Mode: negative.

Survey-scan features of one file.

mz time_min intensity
286.801 1.05 4.2e1
209.064 1.08 4.5e1
438.035 1.12 1.0e2
503.159 1.16 4.2e1
137.007 1.18 4.8e1
344.029 1.19 1.2e2
359.994 1.19 8.2e1
307.078 1.22 4.9e1
142.997 1.23 4.7e1
643.162 1.23 6.5e1
424.022 1.31 2.7e2
423.026 1.31 2.1e2
781.220 1.31 4.7e1
643.169 1.32 7.8e1
346.049 1.32 6.4e1
359.992 1.34 8.7e1
337.077 1.34 1.7e2
390.050 1.34 1.6e2
137.007 1.37 4.1e1
344.029 1.45 1.9e2
359.993 1.45 1.7e2
651.107 1.45 9.7e1
338.065 1.45 6.5e1
666.063 1.46 2.2e2
306.070 1.47 8.7e2
272.086 1.47 2.4e2
666.068 1.47 2.0e2
667.070 1.47 1.6e2
307.077 1.47 1.6e2
254.076 1.47 1.4e2
288.064 1.47 8.6e1
308.072 1.47 7.0e1
179.045 1.47 6.3e1
637.107 1.47 6.0e1
160.006 1.47 5.1e1
358.984 1.48 2.3e2
210.086 1.48 8.4e1
668.063 1.48 7.4e1
705.027 1.48 3.6e1
143.044 1.49 9.6e1
128.033 1.49 8.8e1
404.044 1.49 6.0e1
360.991 1.49 5.0e1
969.176 1.50 4.5e1
551.011 1.51 6.6e1
191.018 1.53 1.1e2
540.048 1.54 2.9e2
111.007 1.56 1.2e2
1099.136 1.56 5.4e1
680.968 1.60 7.6e1
345.912 1.61 4.8e1
611.139 1.61 4.5e1
875.080 1.62 3.7e1
439.041 1.63 2.0e2
534.957 1.63 9.6e1
873.080 1.63 8.1e1
925.992 1.63 7.1e1
436.012 1.64 3.6e3
438.031 1.64 1.1e3
437.041 1.64 1.1e3
911.035 1.64 2.7e2
488.951 1.64 3.7e1
372.038 1.65 2.8e2
440.037 1.65 1.2e2
604.966 1.67 7.9e1
913.256 1.76 5.6e1
128.034 1.81 4.6e1
330.116 1.84 7.2e1
763.207 1.86 2.0e2
763.200 1.87 2.3e2
427.140 1.88 8.8e1
306.071 1.88 3.9e1
180.066 1.89 5.2e1
765.217 1.89 5.0e1
667.059 1.89 3.9e1
611.136 1.89 9.9e2
665.052 1.89 1.3e2
664.052 1.89 8.5e1
513.142 1.90 1.3e2
631.167 1.90 4.1e1
326.108 1.92 4.4e1
515.155 1.97 1.4e2
645.184 1.97 1.2e2
763.207 1.98 2.0e2
764.199 1.98 6.3e1
451.055 2.00 5.2e2
452.050 2.00 4.9e2
386.056 2.01 8.3e1
647.195 2.02 1.3e2
568.071 2.05 4.8e1
685.175 2.06 1.1e2
436.042 2.06 4.4e1
645.183 2.10 1.0e2
137.007 2.13 5.0e1
340.125 2.18 1.2e2
303.074 2.21 6.1e1
611.141 2.25 4.3e1
325.107 2.30 5.2e1
536.106 2.32 4.4e2
464.066 2.39 9.9e2
